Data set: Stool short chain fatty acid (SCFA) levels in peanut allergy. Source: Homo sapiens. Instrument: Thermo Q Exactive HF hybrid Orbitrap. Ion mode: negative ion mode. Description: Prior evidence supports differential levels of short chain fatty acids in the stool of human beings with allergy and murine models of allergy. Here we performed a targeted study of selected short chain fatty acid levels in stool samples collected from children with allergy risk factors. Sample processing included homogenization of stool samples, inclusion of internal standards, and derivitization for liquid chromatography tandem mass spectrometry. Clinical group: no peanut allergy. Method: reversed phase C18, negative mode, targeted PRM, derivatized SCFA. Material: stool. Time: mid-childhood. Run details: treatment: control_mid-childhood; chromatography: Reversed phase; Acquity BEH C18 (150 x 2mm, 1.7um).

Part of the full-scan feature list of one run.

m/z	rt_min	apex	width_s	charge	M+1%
254.9056	7.62	5.0e3	46	-	-
196.9433	7.62	3.8e3	3	-	-
157.8714	7.62	7.6e3	6	-	-
268.9070	7.62	3.9e3	10	-	-
469.9129	7.62	4.7e3	63	-	-
326.1549	7.63	4.7e3	2	-	-
324.9426	7.63	4.6e3	63	-	-
181.0152	7.63	5.0e3	4	-	-
379.9219	7.63	4.1e3	10	-	-
339.9083	7.64	8.8e3	50	-	-
180.9228	7.64	4.0e3	28	-	-
294.9854	7.64	3.8e3	6	-	-
296.9815	7.65	4.7e3	52	-	-
240.0446	7.65	7.3e3	3	-	-
231.8710	7.66	3.8e3	10	-	-
322.8930	7.66	4.2e3	11	-	-
235.9893	7.66	9.0e3	6	-	-
174.9961	7.66	7.2e3	9	-	-
320.0887	7.66	3.9e3	3	-	-
328.1051	7.67	5.6e3	3	-	-
334.0657	7.67	4.1e3	2	-	-
294.9852	7.68	3.9e3	6	-	-
310.1045	7.68	7.6e3	3	-	-
356.1100	7.70	9.8e3	3	-	-
218.9819	7.70	6.5e3	64	-	-
154.9318	7.70	4.6e3	15	-	-
445.1904	7.70	4.3e3	2	-	-
158.8921	7.70	4.0e3	19	-	-
255.8220	7.70	3.8e3	18	-	-
182.9878	7.71	1.1e4	60	-	-
157.8715	7.71	6.8e3	7	-	-
199.8989	7.72	1.1e4	68	-	-
163.8965	7.72	9.0e3	63	-	-
174.9962	7.72	6.7e3	16	-	-
181.0156	7.72	5.0e3	16	-	-
387.8754	7.72	4.9e3	48	-	-
167.8358	7.73	1.2e4	62	-	-
235.8630	7.73	7.0e3	1	-	-
264.9093	7.74	4.8e3	29	-	-
159.8684	7.74	3.9e3	14	-	-
255.8816	7.74	4.1e3	7	-	-
364.8779	7.75	5.0e3	38	-	-
171.1018	7.76	7.0e3	33	-	-
318.9521	7.76	4.7e3	7	-	-
222.0516	7.76	8.1e3	4	-	-
241.0386	7.76	4.7e3	2	-	-
376.1628	7.76	1.0e4	3	-	-
266.0783	7.76	8.8e3	3	-	-
287.0444	7.76	5.2e3	4	-	-
386.8624	7.76	4.4e3	40	-	-
283.0685	7.76	4.2e3	4	-	-
334.0657	7.77	1.1e4	4	-	-
228.9938	7.77	9.4e3	55	-	-
208.9604	7.77	4.0e3	7	-	-
226.9003	7.77	3.9e3	10	-	-
205.8392	7.77	1.0e4	63	-	-
179.0342	7.77	6.5e3	33	-	-
403.1261	7.77	5.2e3	3	-	-
367.9065	7.77	4.9e3	33	-	-
316.9631	7.77	3.9e3	3	-	-
337.1518	7.78	4.9e3	2	-	-
365.8891	7.78	5.8e3	4	-	-
196.8846	7.78	4.6e3	46	-	-
171.8311	7.79	4.7e3	23	-	-
311.8519	7.79	4.5e3	4	-	-
242.8745	7.79	4.3e3	7	-	-
433.2205	7.79	3.9e3	2	-	-
193.0500	7.79	4.3e3	8	-	-
257.1394	7.81	5.8e3	34	-	-
420.8597	7.81	3.8e3	13	-	-
157.8714	7.81	6.0e3	3	-	-
254.9055	7.81	4.9e3	16	-	-
219.9496	7.81	4.3e3	52	-	-
169.8327	7.82	9.5e3	17	-	-
189.9204	7.82	8.2e3	24	-	-
159.8859	7.82	4.1e3	34	-	-
216.0127	7.82	3.9e3	2	-	-
196.9463	7.82	1.2e4	4	-	-
318.8750	7.82	6.0e3	19	-	-
272.0679	7.82	5.5e3	2	-	-
242.8745	7.82	4.0e3	4	-	-
222.9058	7.82	3.8e3	25	-	-
185.9681	7.83	4.3e3	2	-	-
189.1125	7.83	4.1e3	19	-	-
429.1720	7.83	6.9e3	3	-	-
319.8877	7.83	3.9e3	29	-	-
297.0802	7.83	3.8e3	9	-	-
320.0477	7.84	5.3e3	2	-	-
398.0639	7.84	2.1e4	3	-	-
380.9618	7.84	8.2e3	3	-	-
347.0668	7.84	7.3e3	3	-	-
382.9596	7.84	6.1e3	3	-	-
159.8684	7.84	3.9e3	4	-	-
365.1775	7.85	1.1e4	2	-	-
352.0585	7.85	7.1e3	3	-	-
370.1695	7.85	6.8e3	3	-	-
367.0951	7.85	5.0e3	2	-	-
193.9261	7.85	5.0e3	63	-	-
442.8940	7.85	1.3e4	68	-	-
338.1589	7.85	9.2e3	3	-	-
416.1751	7.85	2.2e4	3	1	18
320.0863	7.85	1.3e4	3	-	-
301.1758	7.85	1.3e4	3	-	-
235.9900	7.85	9.3e3	14	-	-
288.0759	7.85	7.1e3	5	-	-
348.9896	7.86	1.4e4	3	-	-
350.9874	7.86	1.0e4	3	-	-
182.8993	7.86	1.0e4	65	-	-
201.9055	7.86	9.1e3	39	-	-
321.1204	7.86	1.8e4	3	-	-
215.8680	7.86	1.4e4	68	-	-
315.0948	7.86	1.0e4	3	-	-
235.8629	7.86	8.7e3	3	-	-
213.1128	7.86	4.5e3	21	-	-
367.1260	7.86	4.5e3	2	-	-
391.8969	7.86	4.0e3	14	-	-
334.0682	7.87	4.3e3	2	-	-
190.9466	7.87	5.7e3	30	-	-
329.1066	7.87	4.6e3	8	-	-
322.1237	7.88	4.7e3	4	-	-
389.8915	7.88	4.2e3	4	-	-
320.8709	7.88	4.0e3	12	-	-
296.0888	7.88	1.4e4	4	-	-
174.0012	7.88	4.8e3	63	-	-
346.2082	7.88	4.2e3	2	-	-
180.8121	7.88	4.1e3	11	-	-
355.8934	7.89	4.3e3	9	-	-
286.0793	7.89	1.3e4	3	-	-
308.1444	7.89	9.1e3	3	-	-
394.0868	7.89	6.8e3	3	-	-
384.1050	7.90	2.1e4	4	1	21
313.0983	7.90	1.7e4	3	-	-
377.0773	7.90	5.0e3	1	-	-
388.8785	7.90	4.1e3	25	-	-
360.0873	7.90	1.3e4	3	-	-
428.0745	7.90	1.3e4	2	-	-
327.1272	7.90	1.1e4	10	-	-
337.8888	7.90	5.4e3	64	-	-
305.1255	7.90	4.6e3	2	-	-
206.0566	7.90	4.6e3	3	-	-
279.0735	7.90	4.0e3	2	-	-
456.1892	7.90	3.9e3	1	-	-
314.0818	7.91	7.9e3	2	-	-
354.1500	7.91	4.2e3	3	-	-
301.9344	7.91	4.3e3	5	-	-
387.0560	7.92	6.5e3	2	-	-
207.9839	7.92	4.3e3	31	-	-
234.9339	7.92	4.9e3	63	-	-
310.0794	7.93	6.1e3	2	-	-
361.0767	7.93	2.4e4	3	1	16
283.0603	7.93	6.1e3	2	-	-
207.9755	7.93	4.0e3	2	-	-
318.9522	7.93	3.8e3	6	-	-
223.0948	7.94	8.9e3	8	-	-
168.0294	7.94	4.5e3	28	-	-
290.8985	7.94	3.9e3	6	-	-
382.1450	7.95	5.6e3	3	-	-
321.0663	7.96	2.3e4	3	1	21
298.1563	7.96	4.2e3	26	-	-
223.0913	7.96	1.2e4	3	-	-
341.1427	7.96	6.1e3	14	-	-
357.1742	7.96	5.6e3	8	-	-
328.9476	7.96	5.4e3	3	-	-
365.8889	7.96	5.1e3	5	-	-
379.1561	7.96	3.9e3	7	-	-
173.9955	7.96	1.9e4	3	-	-
184.0243	7.96	1.7e4	3	-	-
400.0762	7.96	1.4e4	3	-	-
206.0066	7.96	1.2e4	3	-	-
235.8631	7.96	7.6e3	2	-	-
202.1160	7.96	6.6e3	11	-	-
354.0708	7.96	5.9e3	3	-	-
180.9291	7.96	5.1e3	6	-	-
196.9433	7.96	4.2e3	6	-	-
332.0889	7.97	1.8e4	3	-	-
175.9925	7.97	8.0e3	3	-	-
349.0791	7.97	4.7e3	3	-	-
201.0147	7.97	3.8e3	3	-	-
181.0155	7.97	4.6e3	2	-	-
239.0922	7.98	1.7e4	3	-	-
261.0743	7.98	6.1e3	2	-	-
287.0868	7.98	5.5e3	4	-	-
176.8833	7.98	5.4e3	10	-	-
338.0091	7.98	5.0e3	2	-	-
386.8624	7.98	4.2e3	15	-	-
261.8509	7.99	2.0e4	65	-	-
390.8743	7.99	4.4e3	3	-	-
183.9124	7.99	4.3e3	31	-	-
324.8821	7.99	4.3e3	34	-	-
174.9141	7.99	7.1e3	5	-	-
280.8983	7.99	5.6e3	6	-	-
420.8597	7.99	4.6e3	6	-	-
377.8670	7.99	4.4e3	4	-	-
255.8220	8.00	4.3e3	4	-	-
181.9167	8.00	4.2e3	6	-	-
265.1479	8.01	4.0e3	13	-	-
210.9831	8.01	5.3e3	63	-	-
352.0787	8.02	1.3e4	2	-	-
242.8745	8.02	4.4e3	6	-	-
375.8439	8.02	4.2e3	8	-	-
299.0957	8.02	4.2e3	4	-	-
323.6222	8.02	4.1e3	2	-	-
154.9318	8.02	4.5e3	8	-	-
387.1146	8.02	4.1e3	7	-	-
245.1392	8.02	3.9e3	8	-	-
192.8897	8.02	3.9e3	6	-	-
248.0675	8.03	6.9e3	3	-	-
323.0787	8.03	6.1e3	2	-	-
160.9346	8.03	5.2e3	34	-	-
250.0831	8.03	4.3e3	3	-	-
398.0840	8.03	4.3e3	2	-	-
376.9037	8.03	6.9e3	65	-	-
368.0865	8.04	1.2e4	2	-	-
363.0947	8.04	7.8e3	2	-	-
312.1721	8.04	7.2e3	11	-	-
246.9362	8.04	6.4e3	64	-	-
268.9070	8.04	4.9e3	3	-	-
229.1318	8.04	2.2e4	3	-	-
414.0920	8.04	1.5e4	2	-	-
157.8715	8.04	7.6e3	12	-	-
322.8868	8.04	6.7e3	47	-	-
342.9475	8.04	5.7e3	2	-	-
208.9605	8.04	4.8e3	2	-	-
374.9066	8.05	2.3e4	66	-	-
277.8767	8.05	1.1e4	66	-	-
433.8711	8.05	9.2e3	12	-	-
309.8564	8.05	8.5e3	62	-	-
292.9868	8.05	6.6e3	63	-	-
246.8863	8.05	1.5e4	68	-	-
336.0760	8.05	1.4e4	2	-	-
193.9316	8.05	5.7e3	64	-	-
368.1290	8.06	2.1e4	2	-	-
346.1045	8.06	1.8e4	3	-	-
228.9629	8.06	1.3e4	2	-	-
215.0093	8.08	2.9e4	4	-	-
343.1584	8.08	2.8e4	2	-	-
317.0034	8.08	2.1e4	5	-	-
420.0122	8.08	2.0e4	1	-	-
260.0775	8.08	2.0e4	3	-	-
366.0350	8.08	2.2e4	4	-	-
327.0010	8.08	2.0e4	4	-	-
361.0820	8.08	1.7e4	3	-	-
318.9995	8.08	1.6e4	3	-	-
264.0781	8.09	2.5e4	3	-	-
225.5716	8.09	2.0e4	4	-	-
301.1232	8.09	2.0e4	4	-	-
436.0216	8.09	1.8e4	5	-	-
335.0330	8.09	1.7e4	4	-	-
394.8914	8.09	1.4e4	5	-	-
395.0198	8.10	2.7e4	4	-	-
249.9637	8.10	2.6e4	112	-	-
427.9883	8.10	2.4e4	3	-	-
357.1861	8.10	2.0e4	4	-	-
362.9410	8.10	1.8e4	6	-	-
176.8165	8.10	1.5e4	3	-	-
368.0343	8.10	1.5e4	3	-	-
152.0455	8.10	1.3e4	5	-	-
324.9986	8.10	2.3e4	5	-	-
313.1234	8.10	2.3e4	4	-	-
338.0939	8.10	2.2e4	4	-	-
196.9463	8.10	1.6e4	18	-	-
154.9226	8.10	1.2e4	5	-	-
212.8818	8.11	1.6e4	2	-	-
320.8908	8.11	1.9e4	6	-	-
159.0653	8.11	1.8e4	2	-	-
215.8681	8.12	1.4e4	5	-	-
401.9254	8.12	1.1e4	4	-	-
311.0960	8.12	1.6e4	4	-	-
372.9021	8.12	1.0e4	4	-	-
252.9965	8.12	1.0e4	4	-	-
196.9212	8.13	1.0e4	4	-	-
154.9896	8.13	7.5e3	2	-	-
398.8867	8.13	7.1e3	4	-	-
271.9211	8.13	2.3e4	5	-	-
252.0124	8.13	1.5e4	4	-	-
283.9132	8.13	1.4e4	3	-	-
282.9535	8.13	1.4e4	2	-	-
154.9177	8.13	1.4e4	3	-	-
420.8413	8.13	1.3e4	4	-	-
243.9465	8.13	1.3e4	4	-	-
235.9894	8.13	1.0e4	1	-	-
368.1292	8.13	9.6e3	1	-	-
199.9356	8.13	9.5e3	4	-	-
296.8902	8.13	7.8e3	3	-	-
318.8747	8.13	7.7e3	3	-	-
320.9038	8.13	7.2e3	2	-	-
181.0154	8.13	7.1e3	3	-	-
261.8509	8.14	2.0e4	5	-	-
308.1252	8.14	1.8e4	3	-	-
174.8863	8.14	1.8e4	9	-	-
408.0872	8.14	1.6e4	3	-	-
224.9993	8.14	1.2e4	3	-	-
335.8962	8.14	7.4e3	2	-	-
357.1742	8.14	6.4e3	2	-	-
280.0938	8.14	1.6e4	3	-	-
241.8823	8.14	1.4e4	3	-	-
325.9010	8.14	1.1e4	3	-	-
229.8735	8.14	1.0e4	3	-	-
218.9818	8.14	1.0e4	2	-	-
153.9323	8.14	8.8e3	2	-	-
202.9859	8.14	8.4e3	2	-	-
265.8898	8.14	8.0e3	2	-	-
401.8850	8.14	6.2e3	2	-	-
154.0135	8.14	5.8e3	2	-	-
237.8974	8.14	5.3e3	2	-	-
413.2546	8.14	5.0e3	1	-	-
193.9261	8.14	4.5e3	1	-	-
330.8992	8.14	1.2e4	4	-	-
171.0654	8.14	1.2e4	6	-	-
235.8614	8.14	9.2e3	3	-	-
226.9968	8.14	9.1e3	4	-	-
250.1446	8.14	8.6e3	3	-	-
257.9190	8.14	7.7e3	3	-	-
413.1315	8.14	6.4e3	1	-	-
193.9315	8.14	5.8e3	2	-	-
185.0060	8.14	4.1e3	2	-	-
301.9181	8.15	1.3e4	3	-	-
277.8767	8.15	1.1e4	3	-	-
357.1378	8.15	1.0e4	3	-	-
325.8620	8.15	8.7e3	3	-	-
182.9878	8.15	8.1e3	3	-	-
356.8307	8.15	7.9e3	3	-	-
226.9176	8.15	7.2e3	2	-	-
163.8964	8.15	7.0e3	2	-	-
349.9373	8.15	2.5e4	5	-	-
339.9086	8.15	8.3e3	2	-	-
369.9057	8.15	8.1e3	2	-	-
207.8364	8.15	6.6e3	2	-	-
222.9157	8.15	5.6e3	2	-	-
180.8126	8.15	5.4e3	2	-	-
175.9678	8.15	5.1e3	2	-	-
395.9084	8.15	5.0e3	2	-	-
199.0971	8.15	5.0e3	2	-	-
225.9153	8.15	4.8e3	1	-	-
411.8937	8.15	4.8e3	2	-	-
160.9345	8.15	4.4e3	2	-	-
363.8696	8.15	4.0e3	2	-	-
207.8775	8.15	4.0e3	2	-	-
265.9105	8.16	1.8e4	4	-	-
232.9313	8.16	1.0e4	3	-	-
329.8385	8.16	6.7e3	2	-	-
189.9204	8.16	6.4e3	3	-	-
424.8182	8.16	6.1e3	2	-	-
438.8738	8.16	5.2e3	1	-	-
160.9145	8.16	4.5e3	2	-	-
211.0970	8.16	4.4e3	2	-	-
375.8779	8.16	1.7e4	4	-	-
246.8863	8.16	1.4e4	4	-	-
234.7611	8.16	1.3e4	4	-	-
199.9206	8.16	1.2e4	4	-	-
288.9530	8.16	6.6e3	2	-	-
385.9389	8.16	5.8e3	2	-	-
168.0293	8.16	4.2e3	3	-	-
265.1089	8.17	1.5e4	3	-	-
157.8715	8.17	7.0e3	3	-	-
388.8912	8.17	7.0e3	2	-	-
174.9965	8.17	6.8e3	2	-	-
429.8596	8.17	6.7e3	3	-	-
228.1252	8.17	1.2e4	3	-	-
235.9902	8.17	9.7e3	2	-	-
488.8285	8.17	9.1e3	2	-	-
341.1427	8.17	5.0e3	2	-	-
190.9466	8.17	5.0e3	3	-	-
240.9285	8.17	2.6e4	70	-	-
442.8941	8.17	1.3e4	5	-	-
154.9952	8.17	1.0e4	4	-	-
368.0533	8.17	8.6e3	3	-	-
163.9404	8.17	7.4e3	3	-	-
217.8653	8.17	7.3e3	2	-	-
323.9004	8.17	5.2e3	3	-	-
264.0624	8.18	2.0e4	2	-	-
343.1253	8.18	1.6e4	3	-	-
199.8989	8.18	9.7e3	4	-	-
233.9464	8.18	7.8e3	3	-	-
253.9549	8.18	2.1e4	6	-	-
256.9550	8.18	1.9e4	74	-	-
154.9272	8.18	1.4e4	5	-	-
225.5716	8.18	1.1e4	2	-	-
351.9691	8.18	1.1e4	2	-	-
208.0721	8.19	2.2e4	6	-	-
362.8754	8.19	1.5e4	5	-	-
349.9719	8.19	2.0e4	2	-	-
239.1226	8.19	1.8e4	71	-	-
420.0122	8.19	1.5e4	5	-	-
427.9883	8.20	1.8e4	4	-	-
317.0034	8.20	2.5e4	4	-	-
313.1234	8.20	2.4e4	4	-	-
361.9979	8.20	2.1e4	2	-	-
300.9318	8.20	1.7e4	6	-	-
327.0010	8.20	1.6e4	5	-	-
436.0216	8.21	2.4e4	3	-	-
289.0997	8.21	2.3e4	3	-	-
325.0320	8.21	2.3e4	5	-	-
304.9138	8.21	2.1e4	5	-	-
357.1860	8.21	1.8e4	5	-	-
366.0350	8.21	1.5e4	3	-	-
180.0406	8.21	1.3e4	4	-	-
301.1231	8.21	2.7e4	4	-	-
338.0937	8.21	2.1e4	3	-	-
312.1722	8.21	1.8e4	6	-	-
